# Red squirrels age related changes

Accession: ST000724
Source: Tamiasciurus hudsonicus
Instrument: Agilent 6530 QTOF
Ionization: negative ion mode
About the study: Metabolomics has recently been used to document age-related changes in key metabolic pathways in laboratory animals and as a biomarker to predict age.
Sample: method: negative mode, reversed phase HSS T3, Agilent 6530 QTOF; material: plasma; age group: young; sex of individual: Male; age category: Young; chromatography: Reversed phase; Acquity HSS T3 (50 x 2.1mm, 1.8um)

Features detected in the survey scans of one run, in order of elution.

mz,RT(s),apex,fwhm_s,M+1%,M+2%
262.882,43,2.0e3,3,-,-
260.888,43,1.7e3,6,-,-
197.935,43,1.7e3,2,-,-
400.831,43,1.5e3,3,-,-
197.018,43,1.4e3,4,-,-
398.833,43,1.2e3,3,-,-
378.082,44,4.9e3,3,-,-
174.040,44,4.1e3,4,-,-
158.045,44,4.0e3,4,-,-
170.996,44,3.7e3,3,-,-
338.106,44,1.5e3,4,-,-
402.116,44,1.5e3,4,-,-
301.024,44,1.4e3,9,-,-
62.992,44,1.4e3,5,-,-
232.984,44,3.5e3,5,-,-
286.931,44,2.6e3,8,-,-
306.935,44,2.3e3,3,-,-
308.931,44,2.3e3,4,-,-
209.029,44,1.7e3,7,-,-
388.099,44,1.5e3,6,-,-
234.982,44,1.4e3,2,-,-
328.918,45,4.7e3,4,-,-
405.029,45,4.4e3,3,-,-
111.010,45,3.0e3,4,-,-
427.012,45,2.8e3,3,-,-
386.878,45,2.5e3,3,-,-
388.873,45,2.3e3,3,-,-
279.909,45,1.3e3,5,-,-
194.985,45,1.2e3,6,-,-
272.956,45,3.8e3,5,-,-
332.948,45,2.4e3,4,-,-
207.049,45,1.8e3,4,-,-
448.993,45,1.8e3,2,-,-
412.887,45,1.0e3,3,-,-
154.917,46,4.0e3,9,-,-
310.967,46,3.8e3,4,-,-
260.020,46,1.7e3,5,-,-
234.860,46,1.7e3,6,-,-
369.003,46,1.3e3,4,-,-
224.970,46,1.9e3,4,-,-
234.857,46,1.7e3,6,-,-
331.072,46,1.0e3,6,-,-
283.066,47,1.5e3,5,-,-
208.964,47,1.4e3,4,-,-
143.033,47,1.2e3,9,-,-
236.855,47,1.2e3,8,-,-
88.982,47,1.3e3,7,-,-
176.993,47,1.3e3,9,-,-
160.959,47,1.2e3,11,-,-
147.029,48,5.0e3,5,-,-
96.960,48,4.4e3,9,-,-
176.900,48,1.2e3,6,-,-
259.006,48,1.2e3,3,-,-
274.951,48,9.9e2,7,-,-
164.947,48,3.1e3,6,-,-
205.839,48,2.9e3,5,-,-
207.836,48,2.7e3,4,-,-
102.956,48,2.0e3,5,-,-
206.001,48,1.6e3,3,-,-
209.834,48,1.0e3,3,-,-
289.064,49,1.6e3,6,-,-
166.017,49,1.6e3,8,-,-
134.865,49,1.3e3,11,-,-
260.882,49,1.1e3,6,-,-
184.054,49,1.0e3,4,-,-
148.043,49,5.4e3,5,-,-
154.997,49,3.6e3,5,-,-
171.005,49,3.0e3,6,-,-
252.960,49,2.3e3,5,-,-
156.915,49,1.6e3,7,-,-
132.868,49,1.3e3,11,-,-
216.905,50,1.4e3,4,-,-
226.063,50,1.2e3,8,-,-
125.872,50,1.2e3,5,-,-
285.079,50,1.0e3,4,-,-
213.889,50,5.8e3,3,-,-
215.886,50,3.2e3,3,-,-
257.819,50,1.6e3,6,-,-
288.918,51,1.7e3,4,-,-
311.035,51,1.7e3,4,-,-
231.051,51,1.2e3,6,-,-
68.996,51,1.0e3,8,-,-
115.999,51,2.3e3,4,-,-
255.822,51,1.9e3,6,-,-
318.956,51,1.5e3,3,-,-
331.076,51,1.2e3,3,-,-
210.971,51,1.1e3,3,-,-
146.046,52,6.3e3,5,-,-
326.986,52,1.5e3,4,-,-
134.011,52,6.0e3,5,-,-
320.989,52,3.2e3,3,-,-
371.010,52,2.5e3,2,-,-
263.016,52,1.8e3,2,-,-
373.011,52,1.2e3,3,-,-
273.073,52,1.2e3,6,-,-
164.012,55,5.6e3,3,-,-
197.808,55,2.3e3,3,-,-
166.009,55,2.1e3,3,-,-
195.811,55,1.8e3,3,-,-
309.101,55,1.8e3,3,-,-
199.805,55,1.1e3,3,-,-
351.058,55,1.1e3,3,-,-
247.986,56,6.2e3,4,-,-
257.027,56,4.3e3,3,-,-
116.035,56,3.5e3,3,-,-
296.043,56,3.5e3,2,-,-
213.889,56,2.5e3,3,-,-
282.053,56,1.1e3,2,-,-
264.072,56,3.9e3,6,-,-
374.117,56,1.6e3,3,-,-
115.009,56,1.3e3,5,-,-
280.061,57,4.3e3,3,-,-
335.107,57,2.1e3,3,-,-
260.998,57,1.2e3,5,-,-
286.055,57,1.2e3,7,-,-
355.072,57,1.2e3,3,-,-
87.010,57,4.4e3,6,-,-
331.088,57,1.4e3,5,-,-
177.040,57,1.4e3,6,-,-
158.045,58,2.1e3,5,-,-
176.031,58,1.4e3,5,-,-
216.039,58,1.4e3,6,-,-
190.069,58,1.4e3,3,-,-
243.967,58,1.3e3,6,-,-
302.046,58,1.2e3,6,-,-
111.014,58,1.1e3,3,-,-
306.938,58,1.1e3,4,-,-
160.062,58,3.6e3,6,-,-
171.036,58,3.2e3,7,-,-
232.977,58,2.1e3,5,-,-
398.066,58,1.1e3,12,-,-
163.061,59,4.9e3,5,-,-
231.966,59,4.4e3,7,-,-
241.048,59,3.3e3,5,-,-
269.025,59,2.5e3,12,-,-
221.013,59,2.2e3,6,-,-
404.096,59,1.9e3,5,-,-
233.026,59,1.4e3,9,-,-
341.031,59,1.3e3,6,-,-
251.074,59,1.2e3,8,-,-
319.050,59,1.1e3,2,-,-
223.075,59,1.1e3,7,-,-
375.036,59,1.0e3,8,-,-
396.050,59,1.0e3,10,-,-
307.034,59,5.0e3,8,-,-
263.032,59,4.3e3,10,-,-
203.025,59,3.7e3,6,-,-
444.997,59,3.6e3,7,-,-
292.081,59,3.2e3,13,-,-
323.008,59,2.2e3,7,-,-
248.039,59,1.7e3,3,-,-
137.033,59,1.5e3,5,-,-
383.123,59,1.4e3,4,-,-
251.077,59,1.1e3,5,-,-
300.017,59,1.0e3,10,-,-
174.040,60,3.6e3,5,-,-
148.042,60,2.7e3,7,-,-
146.047,60,2.1e3,3,-,-
159.031,60,2.0e3,6,-,-
135.137,60,1.6e3,7,-,-
425.069,60,1.4e3,9,-,-
305.938,60,9.9e2,3,-,-
359.054,60,2.8e3,5,-,-
320.996,60,1.9e3,10,-,-
287.043,60,1.8e3,7,-,-
185.013,60,1.6e3,11,-,-
315.049,60,1.3e3,4,-,-
319.047,60,1.2e3,4,-,-
419.051,60,1.2e3,6,-,-
335.050,61,5.6e3,4,-,-
247.036,61,3.8e3,3,-,-
245.064,61,2.9e3,7,-,-
286.968,61,2.6e3,5,-,-
62.992,61,1.6e3,7,-,-
379.089,61,1.6e3,8,26,-
190.048,61,1.3e3,4,-,-
271.092,61,1.0e3,5,-,-
264.991,62,3.3e3,5,-,-
359.058,62,2.5e3,11,-,-
381.036,62,2.4e3,11,-,-
357.100,62,2.3e3,6,-,-
286.971,62,2.1e3,3,-,-
342.044,62,1.5e3,12,-,-
333.964,62,1.2e3,5,-,-
205.037,62,6.1e3,5,-,-
137.034,62,1.5e3,12,-,-
310.969,63,4.3e3,6,12,-
111.009,63,3.4e3,6,-,-
405.031,63,2.3e3,4,-,-
227.017,63,2.1e3,4,-,-
71.014,63,1.8e3,5,-,-
231.961,63,1.3e3,4,-,-
248.981,63,4.9e3,5,13,-
288.985,63,2.6e3,5,-,-
332.951,63,1.5e3,7,-,-
145.060,63,1.2e3,12,-,-
272.963,63,1.1e3,3,-,-
325.022,64,2.5e3,7,-,-
213.889,64,4.8e3,13,-,-
215.886,64,3.1e3,15,-,-
193.069,64,1.4e3,15,-,-
188.989,64,1.0e3,3,-,-
113.022,65,3.2e3,10,-,-
130.050,65,1.6e3,11,-,-
210.975,65,1.2e3,17,-,-
154.918,65,1.6e3,12,-,-
247.044,66,4.3e3,5,-,-
312.942,66,1.1e3,7,-,-
203.018,67,3.2e3,7,-,-
264.072,67,2.6e3,6,-,-
238.033,67,1.5e3,6,-,-
216.909,67,1.5e3,17,-,-
379.093,67,1.5e3,5,-,-
254.982,67,1.4e3,3,-,-
118.942,67,1.1e3,5,-,-
160.841,68,4.6e3,17,-,-
162.839,69,4.0e3,16,-,-
300.013,69,1.1e3,7,-,-
268.076,69,1.6e3,11,-,-
164.836,69,1.4e3,16,-,-
195.810,72,5.8e3,11,-,-
279.859,72,1.7e3,8,-,-
270.975,72,1.5e3,3,-,-
223.070,72,1.2e3,9,-,-
259.816,72,1.0e3,9,-,-
305.943,72,1.0e3,7,-,-
308.098,72,3.1e3,9,-,-
277.858,72,2.3e3,7,-,-
167.003,72,1.9e3,6,-,-
201.802,72,1.1e3,5,-,-
185.994,73,6.2e3,7,-,-
196.022,73,5.1e3,6,-,-
257.076,73,3.8e3,4,21,-
199.805,73,3.6e3,10,-,-
292.873,73,2.1e3,7,-,-
247.984,73,6.0e3,7,-,-
280.065,73,5.0e3,5,-,-
268.059,73,3.1e3,3,-,-
164.012,73,2.6e3,7,-,-
396.116,73,2.4e3,6,22,-
187.992,73,2.2e3,7,-,-
302.048,73,1.6e3,7,-,-
331.087,73,1.1e3,5,-,-
257.819,74,2.7e3,16,-,-
244.051,74,1.3e3,4,-,-
218.060,74,1.0e3,3,-,-
269.080,74,2.4e3,10,-,-
288.118,75,1.1e3,6,-,-
255.822,75,3.1e3,15,-,-
248.991,75,1.8e3,7,-,-
71.014,75,1.6e3,4,-,-
164.946,76,2.5e3,25,-,-
279.855,76,1.3e3,5,-,-
270.975,77,2.2e3,5,-,-
187.005,77,2.1e3,9,-,-
219.011,77,2.4e3,6,-,-
325.036,77,2.1e3,6,-,-
158.081,77,9.9e2,8,-,-
171.040,78,3.3e3,7,-,-
263.039,78,2.2e3,10,-,-
395.093,78,1.6e3,5,-,-
291.037,78,1.5e3,5,-,-
160.061,78,2.3e3,6,-,-
155.014,78,1.6e3,4,-,-
395.096,78,1.4e3,6,-,-
249.052,78,1.1e3,5,-,-
188.055,80,2.6e3,6,-,-
238.025,80,5.4e3,5,13,33
300.016,80,3.3e3,5,-,-
306.055,80,3.1e3,6,26,-
229.032,80,3.0e3,8,-,-
342.056,80,2.0e3,5,-,-
360.127,80,1.8e3,3,-,-
385.103,80,1.3e3,6,-,-
304.052,80,1.2e3,4,-,-
441.082,80,1.1e3,4,44,41
99.009,80,1.1e3,6,-,-
470.130,80,1.0e3,4,-,-
407.081,80,1.0e3,5,40,-
73.030,81,5.9e3,6,5,-
236.968,81,2.9e3,13,-,-
216.042,81,2.9e3,7,-,-
185.007,81,2.6e3,6,-,-
320.076,81,2.6e3,4,-,-
257.029,81,2.1e3,4,-,-
285.061,81,2.0e3,5,-,-
159.029,81,1.9e3,8,-,-
136.991,81,1.8e3,6,-,-
61.989,81,1.4e3,7,-,-
405.108,81,1.2e3,5,-,-
276.054,81,1.1e3,6,-,-
205.035,81,4.1e3,7,15,-
174.975,81,3.3e3,12,-,-
407.085,81,1.1e3,7,-,-
311.049,83,2.5e3,4,-,-
511.144,83,1.5e3,7,32,-
216.910,83,1.3e3,8,-,-
341.030,83,4.1e3,6,-,-
148.978,83,1.0e3,6,-,-
403.904,84,1.4e3,4,-,-
197.807,84,2.2e3,16,-,-
611.145,84,2.1e3,5,25,-
148.980,84,1.2e3,17,-,-
405.902,84,1.0e3,4,-,-
195.810,85,1.9e3,13,-,-
188.046,85,1.4e3,6,-,-
347.108,85,2.4e3,3,-,-
208.975,85,1.9e3,7,-,-
131.036,86,1.7e3,8,-,-
213.046,86,1.0e3,2,-,-
222.988,88,3.5e3,11,-,-
255.821,88,2.2e3,10,-,-
130.050,89,5.0e3,12,-,-
199.804,89,1.1e3,15,-,-
145.056,90,2.0e3,19,-,-
312.107,90,2.0e3,5,-,-
164.836,90,4.1e3,60,-,-
129.019,90,1.2e3,8,-,-
197.022,90,1.1e3,9,-,-
158.846,90,1.0e3,29,-,-
188.003,91,2.1e3,5,-,-
219.005,91,1.4e3,12,-,-
199.026,91,1.4e3,16,-,-
201.046,91,1.1e3,10,-,-
231.051,91,1.7e3,6,-,-
204.086,91,1.6e3,5,-,-
242.095,91,1.1e3,6,-,-
393.103,92,2.7e3,11,-,-
162.996,92,2.5e3,12,-,-
290.931,92,2.0e3,16,-,-
139.015,92,1.6e3,10,-,-
239.016,92,1.6e3,14,-,-
306.057,92,1.1e3,8,-,-
177.073,92,1.1e3,4,-,-
233.000,92,1.1e3,9,-,-
254.953,92,1.0e3,14,-,-
73.030,92,5.2e3,5,-,-
255.959,92,4.4e3,11,-,-
389.186,92,3.0e3,9,24,-
292.926,92,1.8e3,16,-,-
318.085,92,1.8e3,7,-,-
324.103,92,1.2e3,8,-,-
253.092,92,1.1e3,7,-,-
331.111,92,1.0e3,9,-,-
283.102,93,2.9e3,11,15,-
243.065,93,2.3e3,8,-,-
239.021,93,1.4e3,8,-,-
297.056,93,1.1e3,9,-,-
308.079,93,1.0e3,16,-,-
256.116,93,4.6e3,12,-,-
115.039,94,2.5e3,5,-,-
174.077,94,1.8e3,10,-,-
267.219,94,1.6e3,16,-,-
143.035,94,1.3e3,7,-,-
359.099,95,1.5e3,5,-,-
307.059,95,1.5e3,6,-,-
172.059,95,1.2e3,5,-,-
317.090,95,1.1e3,5,-,-
242.098,96,1.5e3,10,-,-
265.988,96,1.4e3,11,-,-
226.073,96,1.8e3,12,-,-
147.065,97,4.9e3,13,-,-
257.957,97,2.5e3,12,-,-
351.078,97,1.7e3,10,23,39
165.037,97,1.4e3,11,-,-
547.329,97,1.3e3,9,38,-
250.035,97,1.3e3,10,-,-
276.021,97,1.1e3,8,-,-
197.030,97,1.1e3,3,-,-
190.050,97,1.0e3,5,-,-
133.050,97,3.5e3,7,-,-
188.045,97,2.6e3,12,-,-
283.161,97,2.6e3,9,20,-
266.059,97,1.9e3,10,-,-
462.240,97,1.6e3,5,-,-
361.106,97,1.4e3,10,-,-
183.035,97,1.3e3,10,-,-
199.074,97,1.2e3,12,-,-
351.149,97,1.1e3,5,-,-
205.036,98,3.7e3,6,-,-
260.045,98,1.5e3,8,-,-
318.076,98,1.2e3,4,-,-
276.017,98,1.1e3,8,-,-
231.073,100,1.3e3,4,-,-
157.012,102,3.0e3,44,-,-
389.110,102,2.4e3,6,26,-
190.928,102,1.1e3,7,-,-
187.027,102,1.7e3,12,-,-
208.973,103,1.2e3,18,-,-
255.822,103,2.6e3,48,-,-
197.049,103,2.2e3,5,-,-
273.072,104,4.2e3,6,-,-
128.053,104,2.1e3,10,-,-
227.068,104,1.9e3,10,20,-
331.114,104,1.3e3,4,-,-
229.902,104,1.2e3,9,-,-
227.905,105,1.8e3,10,-,-
225.061,106,2.3e3,32,-,-
233.000,106,1.0e3,3,-,-
229.068,108,1.4e3,7,-,-
